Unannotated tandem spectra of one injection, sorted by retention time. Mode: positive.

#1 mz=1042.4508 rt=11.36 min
[76.953]=0.094, [158.962]=0.253, [226.951]=1.000, [239.008]=0.107, [253.065]=0.136, [321.860]=0.082, [325.064]=0.103, [353.064]=0.094, [362.927]=0.299, [363.926]=0.092, [405.952]=0.084, [430.916]=0.291, [440.899]=0.121, [457.331]=0.111, [605.888]=0.088, [610.994]=0.096, [634.869]=0.201, [658.302]=0.092, [664.860]=0.084, [674.450]=0.088, [677.513]=0.090, [704.455]=0.094, [736.809]=0.094, [751.168]=0.086, [770.850]=0.190, [771.826]=0.105, [838.832]=0.226, [845.574]=0.090, [869.739]=0.086, [873.347]=0.084, [906.800]=0.132, [908.896]=0.094, [909.806]=0.115, [944.356]=0.082, [954.647]=0.090, [985.786]=0.082

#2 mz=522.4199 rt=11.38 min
[111.045]=0.272, [133.093]=0.279, [184.888]=0.830, [226.952]=0.286, [240.266]=0.367, [252.879]=0.422, [254.288]=0.279, [268.220]=0.320, [268.298]=0.497, [270.318]=0.796, [271.319]=0.381, [284.298]=0.272, [315.193]=0.292, [320.868]=0.524, [339.976]=0.313, [369.879]=0.292, [386.698]=0.333, [388.849]=0.408, [389.851]=0.517, [437.242]=0.265, [442.304]=0.265, [454.913]=0.279, [455.310]=1.000, [456.336]=0.286, [458.358]=0.265, [464.510]=0.326, [469.456]=0.272, [478.316]=0.401, [485.782]=0.292, [503.304]=0.674, [504.284]=0.272, [519.404]=0.272, [519.803]=0.306, [519.835]=0.279, [520.572]=0.633, [520.802]=0.367

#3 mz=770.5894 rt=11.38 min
[122.095]=0.083, [158.968]=0.164, [159.968]=0.083, [175.956]=0.093, [219.103]=0.089, [226.951]=1.000, [228.960]=0.085, [265.963]=0.085, [294.939]=0.210, [294.995]=0.131, [297.111]=0.095, [311.248]=0.087, [335.225]=0.091, [362.924]=0.365, [401.932]=0.083, [419.228]=0.083, [430.913]=0.425, [432.920]=0.120, [442.309]=0.077, [470.945]=0.089, [498.892]=0.344, [501.882]=0.095, [566.888]=0.400, [585.310]=0.081, [630.761]=0.095, [632.392]=0.079, [634.873]=0.286, [635.858]=0.077, [636.533]=0.083, [637.422]=0.095, [679.935]=0.089, [708.630]=0.081, [724.436]=0.098, [766.529]=0.093, [768.545]=0.089, [768.764]=0.106

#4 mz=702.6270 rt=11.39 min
[129.983]=0.063, [142.937]=0.078, [158.966]=0.343, [158.996]=0.065, [197.976]=0.081, [215.024]=0.070, [226.952]=1.000, [227.954]=0.114, [248.212]=0.067, [258.105]=0.076, [265.966]=0.067, [271.138]=0.067, [285.010]=0.071, [294.941]=0.095, [311.296]=0.075, [331.012]=0.078, [333.021]=0.063, [362.924]=0.424, [430.914]=0.430, [430.949]=0.195, [432.913]=0.071, [434.305]=0.090, [452.522]=0.070, [469.926]=0.138, [496.848]=0.071, [498.894]=0.087, [532.871]=0.067, [536.322]=0.068, [545.869]=0.083, [566.889]=0.094, [635.524]=0.067, [636.427]=0.079, [637.341]=0.065, [645.644]=0.075, [698.873]=0.070, [699.444]=0.095

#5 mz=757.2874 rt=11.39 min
[129.991]=0.553, [174.941]=0.447, [189.095]=0.495, [197.985]=0.418, [221.976]=0.466, [226.950]=1.000, [227.955]=0.408, [265.956]=0.505, [271.119]=0.515, [312.197]=0.398, [326.882]=0.437, [416.275]=0.437, [430.916]=0.418, [456.825]=0.408, [463.250]=0.379, [465.214]=0.427, [466.790]=0.408, [488.868]=0.573, [492.536]=0.408, [583.871]=0.447, [585.888]=0.427, [587.488]=0.388, [607.413]=0.456, [621.399]=0.369, [674.434]=0.418, [694.581]=0.408, [700.347]=0.427, [702.862]=0.369, [752.429]=0.408, [753.543]=0.398, [753.680]=0.408, [753.849]=0.369, [754.550]=0.495, [754.833]=0.418, [755.461]=0.883, [755.653]=0.379

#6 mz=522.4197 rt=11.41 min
[185.890]=0.215, [195.063]=0.195, [252.879]=0.395, [253.892]=0.288, [254.278]=0.185, [263.165]=0.195, [270.318]=0.776, [271.322]=0.234, [272.316]=0.220, [284.292]=0.249, [303.935]=0.215, [316.169]=0.234, [316.718]=0.337, [317.920]=0.215, [320.865]=0.356, [369.787]=0.185, [388.853]=0.332, [417.319]=0.244, [419.004]=0.185, [435.243]=0.190, [441.295]=0.215, [442.300]=0.210, [442.342]=0.259, [445.782]=0.244, [455.309]=0.390, [461.380]=0.220, [463.434]=0.215, [485.797]=0.351, [485.867]=0.229, [503.301]=0.337, [519.287]=0.268, [519.564]=0.205, [520.402]=0.224, [520.468]=0.273, [520.579]=1.000, [520.797]=0.210

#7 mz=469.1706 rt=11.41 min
[123.133]=0.342, [129.989]=0.404, [132.990]=0.421, [158.963]=0.307, [163.074]=0.386, [172.115]=0.333, [201.077]=0.351, [226.949]=0.632, [265.122]=0.368, [265.966]=1.000, [266.966]=0.421, [270.984]=0.307, [273.095]=0.807, [283.319]=0.404, [315.161]=0.333, [329.171]=0.816, [335.947]=0.474, [336.944]=0.395, [403.173]=0.368, [411.243]=0.316, [423.420]=0.316, [425.281]=0.333, [426.254]=0.325, [427.319]=0.395, [435.267]=0.500, [453.784]=0.368, [454.323]=0.316, [466.309]=0.360, [466.535]=0.860, [466.768]=0.351, [467.090]=0.588, [467.253]=0.360, [467.347]=0.246

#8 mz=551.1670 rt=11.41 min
[130.159]=0.577, [146.828]=0.650, [158.962]=0.464, [170.092]=0.505, [172.123]=0.392, [199.101]=0.567, [215.100]=0.536, [254.279]=0.567, [265.959]=0.505, [275.089]=0.382, [280.906]=0.567, [282.288]=0.485, [283.269]=0.402, [283.306]=0.412, [336.849]=0.588, [344.992]=0.392, [358.278]=0.547, [375.211]=0.505, [428.855]=0.547, [453.263]=0.680, [465.523]=0.464, [481.266]=1.000, [482.269]=0.464, [483.241]=0.412, [483.272]=0.567, [492.541]=0.443, [494.521]=0.598, [499.282]=0.454, [506.320]=0.454, [506.387]=0.423, [508.550]=0.423, [509.546]=0.980, [520.598]=0.402, [548.354]=0.732, [548.508]=0.392, [549.338]=0.588

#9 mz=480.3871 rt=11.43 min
[95.895]=0.135, [109.063]=0.135, [119.084]=0.147, [123.127]=0.193, [127.148]=0.151, [150.129]=0.155, [179.114]=0.178, [184.892]=0.158, [209.040]=0.155, [214.103]=0.174, [226.952]=0.174, [226.973]=0.189, [243.286]=0.162, [254.946]=0.151, [256.301]=0.297, [274.063]=0.155, [275.174]=0.158, [330.845]=0.193, [338.279]=0.216, [371.174]=0.143, [401.929]=0.143, [411.219]=0.147, [411.732]=0.158, [413.215]=0.174, [414.154]=0.155, [431.349]=0.170, [438.358]=0.166, [441.299]=1.000, [442.299]=0.286, [443.310]=0.182, [474.311]=0.166, [477.206]=0.189, [477.284]=0.251, [477.342]=0.189, [478.372]=0.240, [478.497]=0.317

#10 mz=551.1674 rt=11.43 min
[108.082]=0.256, [122.098]=0.220, [130.164]=0.287, [133.086]=0.268, [141.052]=0.262, [209.048]=0.232, [243.122]=0.275, [245.109]=0.275, [268.305]=0.256, [282.332]=0.299, [308.967]=0.220, [324.322]=0.238, [325.068]=0.226, [334.985]=0.275, [347.895]=0.189, [361.155]=0.281, [417.210]=0.238, [425.214]=0.214, [459.236]=0.262, [464.530]=0.293, [468.090]=0.220, [481.263]=0.793, [482.264]=0.317, [485.284]=0.262, [503.264]=0.402, [508.540]=1.000, [509.557]=0.549, [520.585]=0.256, [537.923]=0.293, [548.364]=0.317, [548.574]=0.293, [549.343]=0.268, [549.615]=0.183

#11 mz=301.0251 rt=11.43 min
[162.998]=0.809, [184.890]=0.830, [199.067]=1.000, [298.237]=0.979, [299.113]=0.894, [299.220]=0.936, [299.294]=0.830

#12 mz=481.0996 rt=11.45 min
[122.095]=0.183, [135.093]=0.145, [155.033]=0.199, [158.966]=0.149, [184.887]=0.174, [226.248]=0.191, [228.270]=0.203, [242.278]=0.149, [243.976]=0.195, [244.981]=0.174, [247.254]=0.158, [265.959]=0.170, [297.149]=0.153, [315.024]=0.187, [325.215]=0.187, [332.908]=0.162, [334.119]=0.145, [347.140]=0.158, [410.182]=0.162, [413.251]=0.170, [414.263]=0.170, [421.305]=0.203, [433.314]=0.158, [441.296]=1.000, [443.160]=0.187, [447.186]=0.203, [474.298]=0.191, [478.243]=0.170, [478.282]=0.228, [478.312]=0.153, [479.246]=0.348, [479.324]=0.162

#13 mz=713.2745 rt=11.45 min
[125.060]=0.234, [155.030]=0.269, [158.958]=0.269, [169.099]=0.293, [226.766]=0.246, [226.949]=0.479, [227.970]=0.317, [228.951]=0.234, [239.970]=0.527, [243.942]=0.264, [271.080]=0.210, [294.947]=0.222, [307.178]=0.251, [347.069]=0.216, [353.098]=0.234, [363.154]=0.210, [373.821]=0.210, [380.403]=0.222, [401.941]=0.228, [441.945]=0.228, [443.310]=0.246, [510.867]=0.269, [522.762]=0.258, [529.362]=0.258, [540.072]=0.323, [576.766]=0.216, [619.273]=0.216, [619.352]=0.246, [641.645]=0.234, [647.390]=0.287, [648.419]=0.329, [679.463]=0.234, [710.475]=0.413, [710.576]=0.240, [711.430]=1.000, [711.617]=0.216

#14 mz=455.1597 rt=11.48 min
[153.121]=0.579, [173.072]=0.540, [175.015]=0.527, [184.889]=0.540, [226.952]=0.645, [249.934]=0.671, [271.319]=0.527, [289.095]=0.579, [318.996]=0.487, [320.867]=0.645, [358.316]=0.487, [367.140]=0.527, [389.179]=0.527, [410.420]=0.487, [411.299]=0.540, [413.264]=0.434, [421.366]=0.474, [452.289]=0.513, [452.433]=0.645, [452.501]=0.355, [453.228]=0.961, [453.278]=1.000, [453.517]=0.592

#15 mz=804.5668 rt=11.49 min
[129.991]=0.135, [158.964]=0.235, [158.988]=0.115, [182.933]=0.091, [226.953]=1.000, [229.210]=0.096, [265.009]=0.087, [265.965]=0.150, [282.282]=0.109, [333.973]=0.122, [362.929]=0.307, [402.368]=0.089, [404.914]=0.087, [430.916]=0.124, [445.366]=0.126, [461.025]=0.100, [498.906]=0.352, [499.911]=0.122, [533.018]=0.085, [537.895]=0.085, [537.947]=0.113, [566.885]=0.100, [628.694]=0.087, [634.874]=0.224, [637.276]=0.087, [672.059]=0.091, [673.820]=0.107, [738.496]=0.087, [741.869]=0.094, [769.520]=0.098, [770.840]=0.117, [800.479]=0.109, [801.469]=0.156, [801.485]=0.148, [801.553]=0.154, [802.924]=0.100

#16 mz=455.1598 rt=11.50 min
[133.093]=0.505, [135.005]=0.418, [151.973]=0.571, [176.003]=0.560, [177.117]=0.385, [187.036]=0.451, [204.985]=0.472, [225.739]=0.549, [251.011]=0.516, [251.153]=0.527, [252.887]=0.505, [315.153]=0.484, [320.864]=0.835, [330.146]=0.484, [352.279]=0.440, [377.164]=0.560, [385.177]=0.484, [387.986]=0.461, [413.270]=0.846, [421.231]=0.407, [438.312]=0.670, [452.479]=0.604, [452.516]=0.648, [453.195]=0.428, [453.244]=1.000, [453.283]=0.472, [453.373]=0.538

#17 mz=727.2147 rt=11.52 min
[137.130]=0.215, [158.963]=0.403, [164.925]=0.226, [185.019]=0.285, [217.104]=0.306, [226.954]=0.403, [243.947]=0.263, [265.964]=0.285, [289.127]=0.215, [291.188]=0.231, [294.937]=0.231, [309.193]=0.215, [311.149]=0.242, [320.861]=0.328, [395.217]=0.237, [466.824]=0.215, [476.350]=0.210, [508.933]=0.226, [510.825]=0.280, [577.262]=0.237, [588.530]=0.247, [626.519]=0.231, [630.650]=0.215, [634.856]=0.215, [655.374]=0.237, [657.375]=0.210, [677.554]=0.231, [678.938]=0.237, [685.431]=1.000, [686.436]=0.441, [694.632]=0.253, [706.485]=0.210, [723.491]=0.258, [724.371]=0.210, [725.491]=0.253, [725.676]=0.333

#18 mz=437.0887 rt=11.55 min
[127.035]=0.693, [168.042]=0.493, [184.890]=0.453, [197.973]=0.587, [207.021]=0.747, [215.085]=0.600, [245.065]=0.507, [252.879]=0.640, [253.106]=0.653, [254.872]=0.693, [278.977]=0.480, [300.958]=0.533, [315.161]=0.587, [327.177]=0.547, [351.234]=0.480, [371.158]=1.000, [375.269]=0.493, [388.849]=0.533, [417.266]=0.467, [434.126]=0.507, [434.252]=0.720, [435.206]=0.840, [435.296]=0.813, [435.354]=0.680

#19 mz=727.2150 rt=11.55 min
[145.963]=0.259, [156.992]=0.229, [158.958]=0.229, [184.881]=0.229, [215.085]=0.234, [226.954]=0.269, [252.157]=0.259, [295.199]=0.194, [300.990]=0.204, [306.170]=0.219, [311.283]=0.343, [320.865]=0.189, [351.398]=0.194, [354.385]=0.224, [407.132]=0.224, [420.888]=0.194, [422.862]=0.194, [430.918]=0.214, [441.330]=0.224, [520.929]=0.189, [566.851]=0.194, [591.542]=0.229, [592.807]=0.259, [593.286]=0.224, [649.477]=0.199, [660.530]=0.204, [673.881]=0.249, [685.438]=1.000, [686.427]=0.378, [687.428]=0.393, [698.483]=0.368, [723.580]=0.298, [724.502]=0.378, [725.419]=0.229, [725.569]=0.199, [725.666]=0.219

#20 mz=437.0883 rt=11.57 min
[133.088]=0.759, [141.163]=0.776, [184.891]=0.518, [214.257]=0.638, [252.884]=0.741, [286.308]=0.880, [300.151]=0.604, [301.207]=0.604, [317.923]=0.896, [320.865]=0.810, [323.831]=0.655, [331.142]=0.638, [369.263]=0.862, [377.180]=0.655, [377.211]=0.724, [387.927]=0.638, [418.238]=0.690, [434.441]=0.655, [435.187]=0.724, [435.219]=1.000, [435.299]=0.828, [435.338]=0.690, [435.375]=0.724

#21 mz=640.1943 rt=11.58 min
[129.984]=0.494, [150.124]=0.448, [158.969]=0.667, [164.922]=0.425, [200.121]=0.655, [217.083]=0.471, [226.946]=0.667, [228.132]=0.483, [262.111]=0.988, [265.961]=0.552, [282.307]=0.471, [283.264]=0.540, [283.322]=0.552, [347.177]=0.644, [361.188]=0.506, [362.917]=0.586, [368.865]=0.425, [401.948]=1.000, [405.131]=0.598, [425.207]=0.414, [426.361]=0.425, [432.917]=0.471, [439.225]=0.517, [459.274]=0.483, [507.812]=0.506, [566.890]=0.448, [569.320]=0.908, [569.355]=0.655, [570.300]=0.448, [606.893]=0.448, [625.519]=0.586, [626.576]=0.586, [627.427]=0.437, [637.390]=0.448, [637.620]=0.437, [638.408]=0.563

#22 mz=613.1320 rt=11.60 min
[158.968]=0.404, [209.047]=0.596, [223.128]=0.424, [270.978]=0.465, [281.059]=0.364, [282.282]=0.364, [294.178]=0.475, [303.117]=0.515, [313.147]=0.384, [320.862]=1.000, [352.335]=0.404, [393.218]=0.434, [394.312]=0.374, [422.462]=0.384, [434.902]=0.424, [442.916]=0.505, [478.242]=0.626, [479.187]=0.404, [492.540]=0.394, [501.753]=0.535, [521.579]=0.384, [539.359]=0.404, [541.187]=0.444, [543.940]=0.374, [554.402]=0.364, [564.268]=0.384, [589.390]=0.545, [600.600]=0.374, [609.412]=0.606, [609.451]=0.434, [609.666]=0.394, [609.710]=0.444, [610.309]=0.444, [610.361]=0.404, [610.403]=0.454, [611.353]=0.646

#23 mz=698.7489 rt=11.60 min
[90.975]=0.099, [150.128]=0.097, [158.964]=0.351, [158.991]=0.112, [226.950]=1.000, [253.068]=0.090, [264.925]=0.090, [268.849]=0.097, [291.144]=0.110, [292.021]=0.095, [294.935]=0.127, [301.968]=0.090, [311.292]=0.325, [312.292]=0.123, [318.175]=0.108, [320.861]=0.090, [340.324]=0.095, [352.844]=0.092, [362.924]=0.271, [430.910]=0.608, [498.901]=0.222, [498.939]=0.103, [566.890]=0.196, [566.960]=0.090, [595.849]=0.125, [600.097]=0.110, [634.873]=0.144, [634.922]=0.095, [660.418]=0.092, [664.424]=0.095, [687.470]=0.095, [695.382]=0.097, [696.400]=0.095, [696.612]=0.168, [696.649]=0.153, [697.153]=0.097

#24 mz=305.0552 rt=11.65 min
[173.080]=0.294, [173.106]=0.249, [216.905]=0.215, [303.104]=1.000, [303.152]=0.249, [303.177]=0.339

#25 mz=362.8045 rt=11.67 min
[90.977]=0.109, [158.965]=1.000, [167.937]=0.107, [226.952]=0.814, [227.956]=0.253, [276.114]=0.081, [305.156]=0.065, [318.932]=0.079, [332.271]=0.089, [360.135]=0.089, [361.084]=0.077, [361.150]=0.049

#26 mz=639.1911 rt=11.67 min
[117.004]=0.530, [122.100]=0.440, [129.985]=0.460, [130.164]=0.520, [133.087]=0.510, [158.966]=0.410, [178.118]=0.560, [243.942]=0.470, [247.105]=0.420, [248.204]=0.420, [254.279]=0.420, [283.267]=0.740, [311.279]=0.470, [331.176]=0.430, [361.076]=0.450, [362.927]=0.960, [363.933]=0.470, [386.054]=0.450, [426.125]=0.450, [431.915]=0.700, [432.906]=0.410, [499.907]=0.440, [503.285]=0.420, [504.934]=0.410, [507.169]=0.490, [555.328]=0.430, [559.326]=0.420, [569.315]=1.000, [569.582]=0.510, [571.338]=0.440, [576.567]=0.470, [579.352]=0.530, [622.384]=0.510, [635.422]=0.590, [636.404]=0.430, [637.403]=0.900

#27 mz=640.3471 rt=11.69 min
[122.096]=0.633, [134.999]=0.305, [137.107]=0.406, [158.964]=0.367, [158.981]=0.297, [215.104]=0.297, [226.951]=1.000, [230.995]=0.352, [238.935]=0.305, [243.175]=0.320, [247.076]=0.461, [265.967]=0.594, [283.259]=0.367, [321.968]=0.328, [331.114]=0.367, [343.188]=0.406, [350.840]=0.414, [350.952]=0.359, [362.934]=0.461, [431.933]=0.453, [447.903]=0.625, [456.325]=0.344, [469.932]=0.328, [499.795]=0.422, [513.539]=0.336, [515.896]=0.375, [520.586]=0.344, [558.563]=0.320, [569.311]=0.547, [574.513]=0.390, [593.390]=0.312, [621.674]=0.414, [634.879]=0.383, [637.367]=0.312, [638.354]=0.320, [638.414]=0.703

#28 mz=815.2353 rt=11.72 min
[135.006]=0.211, [158.960]=0.397, [200.944]=0.216, [203.162]=0.226, [226.948]=1.000, [239.239]=0.226, [249.220]=0.270, [271.142]=0.211, [302.854]=0.191, [308.886]=0.206, [312.046]=0.201, [317.157]=0.240, [337.876]=0.216, [338.063]=0.240, [362.915]=0.260, [388.845]=0.211, [406.988]=0.216, [407.124]=0.240, [441.293]=0.235, [474.888]=0.196, [480.386]=0.294, [496.010]=0.196, [510.552]=0.240, [527.893]=0.206, [547.959]=0.211, [584.872]=0.206, [593.379]=0.201, [615.179]=0.211, [636.875]=0.221, [659.354]=0.201, [681.389]=0.250, [702.856]=0.250, [741.485]=0.196, [761.387]=0.201, [768.957]=0.230, [811.556]=0.304

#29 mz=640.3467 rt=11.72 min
[136.110]=0.351, [156.073]=0.324, [159.018]=0.387, [226.952]=0.576, [228.204]=0.432, [230.988]=0.378, [243.938]=0.333, [244.178]=0.360, [265.964]=0.351, [268.050]=0.360, [283.262]=0.585, [305.019]=0.450, [305.172]=0.459, [311.916]=0.405, [336.951]=0.387, [349.167]=0.351, [354.210]=0.396, [359.096]=0.351, [364.929]=0.513, [437.192]=0.360, [437.242]=0.369, [566.883]=0.396, [569.313]=0.747, [570.317]=0.351, [574.388]=0.369, [576.388]=0.333, [583.871]=0.333, [592.811]=0.405, [631.452]=0.405, [634.356]=0.387, [636.888]=0.459, [637.365]=1.000, [637.401]=0.432, [637.467]=0.513, [637.900]=0.333, [638.204]=0.405

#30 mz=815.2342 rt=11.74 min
[158.966]=0.352, [187.064]=0.414, [226.951]=1.000, [243.942]=0.338, [257.115]=0.462, [265.956]=0.262, [268.974]=0.290, [304.967]=0.407, [305.159]=0.262, [355.061]=0.304, [358.961]=0.283, [362.931]=0.641, [364.932]=0.386, [388.852]=0.304, [400.215]=0.324, [430.915]=0.393, [500.934]=0.310, [508.926]=0.262, [529.922]=0.262, [537.906]=0.324, [540.898]=0.269, [542.930]=0.276, [564.978]=0.290, [594.228]=0.359, [595.345]=0.324, [613.340]=0.317, [634.873]=0.304, [635.470]=0.276, [644.947]=0.366, [702.873]=0.324, [729.971]=0.317, [745.328]=0.262, [757.385]=0.276, [780.881]=0.352, [803.433]=0.304, [813.465]=0.552

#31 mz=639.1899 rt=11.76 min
[50.053]=0.509, [130.159]=0.386, [158.964]=0.728, [226.956]=0.746, [227.965]=0.351, [282.319]=0.386, [283.274]=0.526, [299.065]=0.403, [300.922]=0.395, [301.077]=0.351, [301.202]=0.386, [306.907]=0.342, [309.132]=0.395, [312.296]=0.403, [312.332]=0.333, [333.945]=0.377, [363.925]=0.368, [364.940]=0.482, [368.175]=0.438, [371.172]=0.570, [371.260]=0.342, [375.201]=0.438, [414.775]=0.377, [430.919]=0.456, [434.966]=0.412, [436.941]=0.351, [446.813]=0.360, [513.945]=0.351, [557.266]=0.377, [569.310]=1.000, [586.294]=0.386, [593.434]=0.342, [607.386]=0.474, [636.405]=0.342, [637.344]=0.403, [637.401]=0.333

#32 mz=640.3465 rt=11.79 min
[133.075]=0.369, [136.111]=0.333, [141.064]=0.362, [158.961]=0.511, [162.996]=0.284, [192.106]=0.312, [226.946]=0.546, [230.049]=0.326, [242.930]=0.277, [253.078]=0.340, [255.233]=0.376, [265.965]=0.333, [266.974]=0.284, [271.149]=0.284, [272.209]=0.284, [309.272]=0.312, [311.284]=0.284, [326.872]=0.326, [353.103]=0.277, [354.162]=0.333, [440.959]=0.369, [509.349]=0.383, [513.273]=0.326, [543.497]=0.298, [557.252]=0.291, [565.821]=0.312, [567.389]=0.312, [569.314]=1.000, [571.298]=0.326, [592.304]=0.319, [598.599]=0.291, [623.442]=0.291, [637.420]=0.319, [638.212]=0.482, [638.429]=0.376, [638.688]=0.440

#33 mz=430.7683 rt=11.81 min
[103.041]=0.040, [127.152]=0.040, [149.024]=0.031, [158.964]=0.321, [164.920]=0.034, [166.093]=0.050, [184.890]=0.034, [187.056]=0.034, [220.186]=0.033, [226.952]=1.000, [227.956]=0.062, [228.082]=0.032, [228.954]=0.030, [233.239]=0.032, [261.081]=0.036, [293.207]=0.029, [294.207]=0.034, [294.941]=0.028, [297.143]=0.032, [311.290]=0.032, [312.205]=0.048, [320.862]=0.038, [349.172]=0.047, [362.170]=0.045, [362.929]=0.063, [363.178]=0.040, [365.275]=0.038, [387.245]=0.036, [396.244]=0.036, [400.208]=0.038, [415.248]=0.039, [428.304]=0.054, [428.371]=0.029, [429.168]=0.053, [429.252]=0.028

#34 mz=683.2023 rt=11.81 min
[136.109]=0.500, [142.955]=0.540, [158.965]=0.567, [173.078]=0.527, [192.107]=0.554, [200.105]=0.554, [209.040]=0.581, [226.952]=0.689, [227.956]=0.567, [239.089]=0.567, [243.119]=0.540, [245.144]=0.513, [259.912]=0.608, [267.973]=0.486, [287.141]=0.621, [294.947]=0.702, [300.970]=0.608, [316.174]=0.594, [331.179]=0.784, [362.913]=0.540, [366.112]=0.513, [372.169]=0.527, [401.954]=0.513, [412.864]=0.527, [423.245]=0.554, [430.912]=0.540, [447.920]=0.513, [495.555]=0.500, [516.905]=0.500, [535.573]=0.540, [668.259]=0.527, [669.206]=0.500, [673.895]=0.702, [680.452]=0.716, [681.407]=0.621, [681.552]=1.000

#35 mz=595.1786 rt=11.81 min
[158.961]=0.234, [163.123]=0.354, [184.882]=0.266, [226.953]=0.260, [254.287]=0.272, [268.302]=0.297, [271.158]=0.228, [282.313]=0.335, [294.939]=0.247, [296.245]=0.272, [296.331]=0.354, [307.800]=0.228, [316.191]=0.278, [331.179]=0.253, [335.307]=0.272, [362.926]=0.253, [362.958]=0.354, [388.857]=0.329, [397.327]=0.260, [456.836]=0.215, [464.521]=0.247, [482.764]=0.260, [492.551]=0.361, [493.552]=0.247, [509.291]=0.260, [516.516]=0.241, [520.572]=0.228, [524.818]=0.253, [525.287]=1.000, [526.297]=0.335, [531.037]=0.253, [547.457]=0.228, [562.356]=0.215, [592.552]=0.222, [593.332]=0.234, [593.394]=0.234

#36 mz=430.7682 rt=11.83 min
[113.091]=0.026, [133.095]=0.031, [141.126]=0.019, [149.021]=0.019, [152.040]=0.030, [158.963]=0.120, [177.113]=0.026, [184.890]=0.025, [184.920]=0.027, [224.993]=0.017, [226.952]=1.000, [226.996]=0.022, [227.956]=0.038, [251.147]=0.020, [252.867]=0.016, [265.058]=0.018, [265.962]=0.017, [293.101]=0.019, [294.936]=0.038, [303.087]=0.020, [354.009]=0.018, [359.859]=0.020, [361.186]=0.019, [362.174]=0.024, [362.925]=0.019, [363.148]=0.021, [364.933]=0.021, [388.446]=0.024, [415.257]=0.038, [416.258]=0.024, [428.229]=0.023, [428.285]=0.020, [428.478]=0.031, [429.167]=0.022, [429.229]=0.034

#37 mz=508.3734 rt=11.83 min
[203.214]=0.166, [224.113]=0.221, [226.941]=0.200, [232.986]=0.221, [242.288]=0.179, [254.280]=0.196, [256.266]=1.000, [256.321]=0.187, [257.271]=0.332, [257.300]=0.166, [259.122]=0.208, [283.327]=0.204, [284.299]=0.170, [284.333]=0.183, [286.306]=0.200, [304.978]=0.166, [317.226]=0.174, [326.335]=0.170, [340.351]=0.170, [401.176]=0.191, [426.169]=0.196, [435.173]=0.179, [437.238]=0.544, [441.298]=0.272, [463.067]=0.166, [463.255]=0.170, [480.444]=0.208, [480.514]=0.170, [492.684]=0.217, [499.292]=0.166, [499.497]=0.187, [502.848]=0.170, [506.267]=0.170, [506.561]=0.183

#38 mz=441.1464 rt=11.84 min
[150.126]=0.588, [171.059]=0.544, [185.123]=0.647, [214.185]=0.515, [217.119]=0.824, [219.956]=0.515, [241.972]=0.515, [246.111]=0.515, [259.082]=0.515, [265.065]=0.559, [265.957]=0.530, [273.060]=0.515, [275.106]=0.780, [288.148]=0.559, [315.162]=0.544, [327.200]=0.647, [367.214]=0.780, [372.163]=0.574, [377.266]=0.882, [401.278]=0.588, [407.258]=0.647, [417.719]=0.662, [438.244]=0.691, [438.490]=0.632, [439.248]=1.000, [439.503]=0.838

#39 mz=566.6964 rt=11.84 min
[158.965]=0.525, [160.982]=0.099, [184.896]=0.096, [203.140]=0.101, [226.953]=1.000, [228.951]=0.103, [256.956]=0.094, [265.957]=0.158, [268.299]=0.112, [281.317]=0.131, [284.294]=0.103, [294.936]=0.633, [295.047]=0.110, [352.804]=0.094, [362.927]=0.984, [364.927]=0.099, [379.275]=0.103, [430.914]=0.534, [435.028]=0.096, [459.276]=0.101, [468.195]=0.135, [499.417]=0.094, [510.552]=0.103, [520.304]=0.128, [521.571]=0.096, [523.583]=0.094, [524.576]=0.094, [526.953]=0.128, [530.530]=0.110, [547.515]=0.103, [548.589]=0.103, [563.362]=0.094, [563.519]=0.096, [563.844]=0.096, [563.896]=0.128, [564.600]=0.140

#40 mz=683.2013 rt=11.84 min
[122.098]=0.405, [150.129]=0.330, [158.966]=0.554, [217.090]=0.314, [226.952]=1.000, [228.954]=0.430, [236.986]=0.330, [243.943]=0.380, [261.139]=0.355, [265.146]=0.364, [270.975]=0.330, [283.977]=0.364, [301.219]=0.339, [302.986]=0.364, [365.271]=0.322, [379.236]=0.463, [379.899]=0.355, [379.985]=0.372, [394.871]=0.339, [412.747]=0.314, [423.351]=0.364, [501.799]=0.479, [522.601]=0.438, [583.339]=0.364, [611.026]=0.330, [613.338]=0.620, [619.517]=0.578, [623.298]=0.355, [625.421]=0.372, [637.494]=0.347, [663.452]=0.347, [679.481]=0.397, [680.439]=0.355, [680.630]=0.322, [681.423]=0.330, [681.561]=0.322

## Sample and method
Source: Cyanobacteria
Mass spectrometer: maXis
Preparation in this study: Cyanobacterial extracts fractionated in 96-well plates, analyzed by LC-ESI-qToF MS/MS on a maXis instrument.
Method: LC-ESI-qToF MS/MS, maXis
Study: Cyanobacteria
MassIVE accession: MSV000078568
